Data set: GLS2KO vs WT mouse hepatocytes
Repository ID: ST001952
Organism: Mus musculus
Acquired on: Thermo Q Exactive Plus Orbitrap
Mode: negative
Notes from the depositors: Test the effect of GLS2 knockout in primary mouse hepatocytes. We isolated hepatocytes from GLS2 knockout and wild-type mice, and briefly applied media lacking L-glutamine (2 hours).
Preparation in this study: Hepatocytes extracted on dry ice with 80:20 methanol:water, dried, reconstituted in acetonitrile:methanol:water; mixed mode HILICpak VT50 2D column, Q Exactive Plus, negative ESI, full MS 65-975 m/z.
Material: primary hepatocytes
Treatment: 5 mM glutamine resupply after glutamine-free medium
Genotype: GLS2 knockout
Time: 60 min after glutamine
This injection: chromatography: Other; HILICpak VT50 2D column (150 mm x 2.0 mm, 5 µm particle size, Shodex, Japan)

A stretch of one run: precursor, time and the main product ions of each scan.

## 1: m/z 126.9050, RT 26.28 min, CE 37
-----
126.905   100
-----

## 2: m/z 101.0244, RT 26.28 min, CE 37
-----
84.951   100
-----

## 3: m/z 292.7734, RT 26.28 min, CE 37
-----
126.905   100
292.774   32
135.469   5
53.809   4
53.806   4
101.486   4
51.435   4
-----

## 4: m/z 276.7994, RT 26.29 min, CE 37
-----
126.905   100
276.799   83
-----

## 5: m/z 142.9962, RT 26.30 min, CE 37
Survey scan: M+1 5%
-----
75.009   100
72.357   13
126.813   10
58.062   10
53.732   9
54.206   9
57.740   8
-----

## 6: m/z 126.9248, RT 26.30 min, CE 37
-----
126.905   100
127.049   1
-----

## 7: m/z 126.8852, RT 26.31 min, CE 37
-----
126.905   100
127.051   1
-----

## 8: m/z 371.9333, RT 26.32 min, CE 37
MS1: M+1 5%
-----
126.905   100
-----

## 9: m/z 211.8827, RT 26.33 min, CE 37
-----
126.905   100
78.959   12
96.970   7
211.883   7
144.068   4
-----

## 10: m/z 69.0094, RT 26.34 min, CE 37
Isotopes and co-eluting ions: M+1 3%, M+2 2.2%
-----
69.009   100
64.372   4
-----

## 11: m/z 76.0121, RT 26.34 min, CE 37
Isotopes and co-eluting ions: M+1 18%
-----
76.012   100
56.524   9
55.240   8
-----

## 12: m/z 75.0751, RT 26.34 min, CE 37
-----
72.993   100
-----

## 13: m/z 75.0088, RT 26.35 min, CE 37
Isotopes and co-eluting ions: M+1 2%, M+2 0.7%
-----
75.009   100
72.993   8
-----

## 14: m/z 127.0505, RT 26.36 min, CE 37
-----
126.905   100
127.049   1
-----

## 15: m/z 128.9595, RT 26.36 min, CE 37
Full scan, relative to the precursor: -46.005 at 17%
-----
85.784   100
76.677   95
59.121   93
79.244   93
77.362   90
54.033   88
53.251   86
78.174   85
56.780   85
-----

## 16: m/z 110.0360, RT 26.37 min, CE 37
-----
58.030   100
52.013   99
94.725   96
-----

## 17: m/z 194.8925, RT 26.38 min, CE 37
-----
126.905   100
194.892   4
-----

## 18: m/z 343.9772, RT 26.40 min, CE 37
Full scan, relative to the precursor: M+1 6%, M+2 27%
-----
98.949   100
308.417   11
241.556   9
229.760   9
143.737   8
102.210   8
50.308   8
-----

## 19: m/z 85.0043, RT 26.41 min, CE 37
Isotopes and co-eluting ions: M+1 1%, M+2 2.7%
-----
85.004   100
57.993   6
-----

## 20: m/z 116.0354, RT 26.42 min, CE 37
-----
89.015   100
92.957   11
56.071   10
111.123   9
-----

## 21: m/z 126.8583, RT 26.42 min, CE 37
-----
126.905   100
-----

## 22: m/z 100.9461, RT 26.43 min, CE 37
-----
100.946   100
84.951   4
-----

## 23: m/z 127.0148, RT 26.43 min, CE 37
-----
126.905   100
127.049   1
-----

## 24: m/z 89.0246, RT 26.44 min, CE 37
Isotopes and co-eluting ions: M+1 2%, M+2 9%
-----
89.025   100
76.352   6
64.440   5
-----

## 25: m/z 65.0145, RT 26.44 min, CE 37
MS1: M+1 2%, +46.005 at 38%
-----
65.014   100
52.821   1
-----

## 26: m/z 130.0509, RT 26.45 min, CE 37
-----
89.015   100
112.437   67
70.472   65
95.819   61
75.350   60
61.497   59
53.855   59
-----

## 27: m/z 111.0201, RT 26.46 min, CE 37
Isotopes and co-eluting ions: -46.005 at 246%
-----
71.314   100
111.021   30
87.738   28
50.033   26
55.209   25
83.583   25
65.918   25
-----

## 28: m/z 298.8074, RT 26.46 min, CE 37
-----
126.905   100
109.244   54
95.783   44
60.893   44
60.372   43
64.163   42
265.588   42
-----

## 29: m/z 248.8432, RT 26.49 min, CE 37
-----
98.949   100
248.844   19
126.905   11
-----

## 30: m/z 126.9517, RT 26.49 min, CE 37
-----
126.905   100
127.048   1
-----

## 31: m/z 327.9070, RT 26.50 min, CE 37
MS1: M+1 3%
-----
126.905   100
-----

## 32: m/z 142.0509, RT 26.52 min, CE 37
-----
109.096   100
113.924   92
88.098   89
-----

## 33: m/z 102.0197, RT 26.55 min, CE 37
-----
72.740   100
72.706   79
76.879   76
50.254   75
75.003   70
51.161   69
90.851   67
-----

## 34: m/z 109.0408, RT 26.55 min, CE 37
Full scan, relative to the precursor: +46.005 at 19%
-----
67.030   100
71.442   43
-----

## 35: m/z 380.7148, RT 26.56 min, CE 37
-----
126.905   100
380.714   12
-----

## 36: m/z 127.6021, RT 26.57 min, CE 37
-----
51.543   100
81.521   87
-----

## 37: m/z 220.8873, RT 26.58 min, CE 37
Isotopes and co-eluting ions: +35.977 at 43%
-----
98.949   100
72.511   6
131.352   4
83.842   4
74.107   4
126.762   3
-----

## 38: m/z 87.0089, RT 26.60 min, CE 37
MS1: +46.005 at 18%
-----
73.958   100
-----

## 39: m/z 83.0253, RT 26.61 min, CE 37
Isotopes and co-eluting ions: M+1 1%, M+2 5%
-----
83.025   100
63.238   2
-----

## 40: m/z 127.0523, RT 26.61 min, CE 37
-----
126.905   100
-----

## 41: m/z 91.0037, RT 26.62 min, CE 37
-----
71.694   100
71.691   94
65.409   46
60.814   46
57.869   46
59.831   45
62.514   44
66.622   41
50.236   39
-----

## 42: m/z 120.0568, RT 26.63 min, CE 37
-----
120.057   100
63.979   11
51.997   10
-----

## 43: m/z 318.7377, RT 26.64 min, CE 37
-----
318.738   100
126.905   31
73.077   4
82.953   3
-----

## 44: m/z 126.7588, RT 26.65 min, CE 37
-----
126.905   100
-----

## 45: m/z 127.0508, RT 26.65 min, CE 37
-----
126.905   100
-----

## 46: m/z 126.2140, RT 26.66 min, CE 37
-----
126.214   100
60.049   17
96.315   17
-----

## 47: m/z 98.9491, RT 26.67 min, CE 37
-----
98.949   100
82.954   5
-----

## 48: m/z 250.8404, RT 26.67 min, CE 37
-----
100.946   100
250.841   19
126.905   14
-----

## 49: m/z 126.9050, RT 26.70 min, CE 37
-----
126.905   100
-----

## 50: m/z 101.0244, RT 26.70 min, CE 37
-----
84.951   100
-----

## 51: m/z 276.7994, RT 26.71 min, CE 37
-----
126.905   100
276.800   77
-----

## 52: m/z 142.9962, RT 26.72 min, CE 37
-----
75.009   100
77.608   13
99.524   13
91.170   12
111.277   11
114.989   11
55.748   11
-----

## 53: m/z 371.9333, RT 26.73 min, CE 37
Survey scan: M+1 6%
-----
126.905   100
-----

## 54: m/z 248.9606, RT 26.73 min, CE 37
-----
98.949   100
126.905   11
-----

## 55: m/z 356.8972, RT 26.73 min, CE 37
-----
126.905   100
130.428   6
64.697   5
124.339   5
120.436   5
-----

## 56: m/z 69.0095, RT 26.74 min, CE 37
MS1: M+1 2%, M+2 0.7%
-----
69.009   100
51.826   5
-----

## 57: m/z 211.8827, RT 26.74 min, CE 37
-----
126.905   100
211.883   14
-----

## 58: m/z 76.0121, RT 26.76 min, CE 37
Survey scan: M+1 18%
-----
76.012   100
72.550   23
56.931   11
59.505   10
-----

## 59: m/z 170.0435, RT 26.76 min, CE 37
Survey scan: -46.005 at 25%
-----
102.056   100
71.570   17
150.303   7
85.074   6
84.763   6
52.904   6
-----

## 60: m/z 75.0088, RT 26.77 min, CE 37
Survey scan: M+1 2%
-----
75.009   100
72.993   6
-----
